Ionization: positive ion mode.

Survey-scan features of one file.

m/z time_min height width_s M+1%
548.684 0.79 4.9e2 3 -
884.513 0.79 3.7e2 2 -
886.512 0.79 3.6e2 2 -
382.761 0.79 3.4e2 2 -
794.593 0.79 2.6e2 3 -
550.679 0.79 2.6e2 4 -
466.720 0.79 2.3e2 2 -
808.515 0.79 2.2e2 2 -
974.444 0.79 1.6e2 2 -
290.844 0.79 3.1e3 3 -
206.882 0.79 1.8e3 3 -
542.720 0.79 1.4e3 3 -
292.846 0.79 1.1e3 3 -
122.924 0.79 1.1e3 4 -
458.762 0.79 1.1e3 3 -
544.719 0.79 8.3e2 3 -
208.886 0.79 6.9e2 4 -
460.762 0.79 5.2e2 3 -
626.677 0.79 2.8e2 3 -
124.925 0.79 2.5e2 3 -
374.806 0.79 2.2e2 2 -
546.718 0.79 2.0e2 3 -
616.663 0.79 1.7e2 3 -
1048.440 0.79 1.6e2 2 59
534.692 0.80 5.1e2 2 -
706.580 0.80 1.9e2 2 -
112.897 0.81 5.0e2 2 -
418.949 0.81 2.5e2 2 -
114.895 0.81 2.4e2 2 -
222.988 0.82 1.6e3 2 -
208.974 0.82 9.3e2 2 -
213.076 0.82 4.9e2 2 -
224.988 0.82 3.4e2 2 -
210.974 0.82 2.0e2 2 -
130.047 0.84 6.1e2 4 -
147.075 0.84 4.9e2 3 -
139.917 0.84 3.0e2 2 -
258.110 0.84 2.4e2 2 -
104.102 0.85 6.9e2 5 -
148.062 0.86 3.0e2 4 -
353.080 0.90 1.6e2 3 -
427.090 0.92 3.0e2 3 -
382.078 0.93 5.9e2 3 -
723.179 0.93 3.6e2 2 32
325.110 0.93 2.5e2 4 -
1065.281 0.93 1.9e2 2 -
127.040 0.93 1.8e2 4 -
244.090 0.94 9.0e2 2 -
543.121 0.94 3.5e2 3 -
664.102 0.94 3.2e2 3 -
263.017 0.94 2.2e2 7 -
177.040 0.94 2.1e2 3 -
141.021 0.94 1.9e2 3 -
104.107 0.96 2.7e2 6 -
130.085 1.30 3.8e2 2 -
310.088 1.45 3.2e2 9 16
308.074 1.45 2.0e3 4 -
309.094 1.45 5.9e2 8 -
179.050 1.45 3.7e2 8 -
141.961 1.74 1.7e2 89 -
332.130 1.83 7.8e2 2 -
307.076 1.87 6.0e2 4 29
613.148 1.87 3.2e2 3 27
484.109 1.88 2.2e2 3 19
308.082 1.88 1.8e2 5 -
182.082 1.88 1.8e2 3 -
132.102 1.97 2.8e2 3 -
121.065 2.00 3.0e2 3 -
132.102 2.05 3.2e2 3 10
226.073 2.40 3.5e2 3 -
210.076 2.41 4.3e2 3 -
310.077 2.53 2.3e2 3 -
461.957 2.53 1.7e2 3 -
166.084 2.56 6.2e2 3 -
120.080 2.56 4.4e2 3 16
369.994 2.63 1.7e2 3 -
384.111 2.64 1.9e2 3 -
178.090 2.67 2.2e2 3 12
161.064 2.67 1.6e2 2 -
158.964 2.96 1.9e2 77 -
342.097 3.04 1.7e3 4 -
536.118 3.04 1.6e3 3 23
180.049 3.04 1.3e3 3 -
763.140 3.04 1.3e3 3 33
324.090 3.04 9.1e2 4 21
616.074 3.04 5.7e2 3 26
343.107 3.04 3.4e2 4 -
344.102 3.04 2.5e2 4 -
957.157 3.04 2.3e2 3 -
843.096 3.04 2.1e2 3 32
182.050 3.04 2.1e2 3 -
1037.109 3.04 2.1e2 3 43
181.057 3.04 1.7e2 3 -
132.048 3.05 5.7e2 4 -
162.041 3.05 5.5e2 4 14
114.039 3.05 2.3e2 4 -
475.973 3.06 3.5e2 6 27
474.968 3.06 2.2e2 6 -
395.012 3.07 3.3e2 6 28
446.013 3.07 2.4e2 6 20
